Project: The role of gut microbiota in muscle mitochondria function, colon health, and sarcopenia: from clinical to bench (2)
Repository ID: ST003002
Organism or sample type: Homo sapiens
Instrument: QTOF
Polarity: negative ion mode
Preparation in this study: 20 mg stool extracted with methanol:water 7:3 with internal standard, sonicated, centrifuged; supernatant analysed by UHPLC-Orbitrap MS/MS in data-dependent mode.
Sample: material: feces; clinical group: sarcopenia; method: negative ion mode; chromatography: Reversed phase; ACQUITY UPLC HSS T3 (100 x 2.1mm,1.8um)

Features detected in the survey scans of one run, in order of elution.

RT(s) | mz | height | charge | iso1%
120 | 80.966 | 2.8e2 | - | -
120 | 230.103 | 1.0e3 | - | -
120 | 123.056 | 4.2e2 | - | -
120 | 116.050 | 3.6e2 | - | -
121 | 188.036 | 9.6e2 | - | -
121 | 530.128 | 6.7e2 | - | -
121 | 236.056 | 4.3e2 | - | -
121 | 225.088 | 1.4e3 | - | -
121 | 213.037 | 4.2e2 | - | -
121 | 570.134 | 3.8e2 | - | -
121 | 229.003 | 3.7e2 | - | -
122 | 158.082 | 1.7e3 | - | -
122 | 295.870 | 9.1e2 | - | -
122 | 250.984 | 8.2e2 | - | -
122 | 216.012 | 7.7e2 | - | -
122 | 285.059 | 6.2e2 | - | -
122 | 231.978 | 5.7e2 | - | -
122 | 229.156 | 5.7e2 | - | -
122 | 253.072 | 5.5e2 | - | -
122 | 220.930 | 5.3e2 | - | -
122 | 198.040 | 4.9e2 | - | -
122 | 259.894 | 4.6e2 | - | -
122 | 266.949 | 3.6e2 | - | -
122 | 315.989 | 3.3e2 | - | -
122 | 282.917 | 3.4e2 | - | -
122 | 259.129 | 2.9e2 | - | -
123 | 238.071 | 3.6e2 | - | -
123 | 393.892 | 2.9e2 | - | -
123 | 254.079 | 1.2e3 | - | -
123 | 361.009 | 6.9e2 | - | -
123 | 372.127 | 6.7e2 | - | -
123 | 271.093 | 5.7e2 | - | -
123 | 332.096 | 4.8e2 | - | -
123 | 226.072 | 4.2e2 | - | -
123 | 99.046 | 3.6e2 | - | -
123 | 330.167 | 3.4e2 | - | -
124 | 88.041 | 1.8e3 | - | -
124 | 271.014 | 1.4e3 | - | -
124 | 316.070 | 1.1e3 | - | -
124 | 303.080 | 1.1e3 | - | -
124 | 279.098 | 9.8e2 | - | -
124 | 382.938 | 9.2e2 | - | -
124 | 338.052 | 8.3e2 | - | -
124 | 213.076 | 8.1e2 | - | -
124 | 276.061 | 5.5e2 | - | -
124 | 215.093 | 3.3e2 | - | -
124 | 252.087 | 3.0e2 | - | -
125 | 346.162 | 3.2e2 | - | -
126 | 233.103 | 5.2e2 | - | -
126 | 232.975 | 3.7e2 | - | -
126 | 393.035 | 1.0e3 | - | -
126 | 341.091 | 3.5e2 | - | -
126 | 175.062 | 3.2e2 | - | -
127 | 229.071 | 1.1e3 | - | -
127 | 277.119 | 5.1e2 | - | -
127 | 59.015 | 2.8e2 | - | -
127 | 239.056 | 9.3e2 | - | -
127 | 195.933 | 2.9e2 | - | -
128 | 165.912 | 5.6e2 | - | -
128 | 223.846 | 5.3e2 | - | -
128 | 168.887 | 9.5e2 | - | -
128 | 305.043 | 4.5e2 | - | -
128 | 145.862 | 4.2e2 | - | -
128 | 252.092 | 4.1e2 | - | -
129 | 554.139 | 1.3e3 | - | -
129 | 269.066 | 1.0e3 | - | -
129 | 203.056 | 8.6e2 | - | -
130 | 285.057 | 8.4e2 | - | -
130 | 209.949 | 4.6e2 | - | -
130 | 241.073 | 4.0e2 | - | -
130 | 97.960 | 3.6e2 | - | -
130 | 162.806 | 2.7e2 | - | -
130 | 117.056 | 1.1e3 | - | -
130 | 222.830 | 5.7e2 | - | -
130 | 378.917 | 3.8e2 | - | -
130 | 253.072 | 3.7e2 | - | -
131 | 319.889 | 1.1e3 | - | -
131 | 314.124 | 6.5e2 | - | -
131 | 311.113 | 4.8e2 | - | -
131 | 381.154 | 1.0e3 | - | -
131 | 113.061 | 8.1e2 | - | -
131 | 269.113 | 8.0e2 | - | -
131 | 321.886 | 4.7e2 | - | -
132 | 317.891 | 1.1e3 | - | -
132 | 236.056 | 7.8e2 | - | -
132 | 215.049 | 7.4e2 | - | -
132 | 178.051 | 5.6e2 | - | -
132 | 162.056 | 5.5e2 | - | -
132 | 167.036 | 3.8e2 | - | -
132 | 229.018 | 3.5e2 | - | -
132 | 135.046 | 4.9e2 | - | -
132 | 231.087 | 4.6e2 | - | -
132 | 175.098 | 3.5e2 | - | -
133 | 216.034 | 9.9e2 | - | -
133 | 99.046 | 4.4e2 | - | -
133 | 217.108 | 3.8e2 | - | -
133 | 116.929 | 3.1e2 | - | -
133 | 124.891 | 3.7e2 | - | -
133 | 261.007 | 3.3e2 | - | -
134 | 142.033 | 1.1e3 | - | -
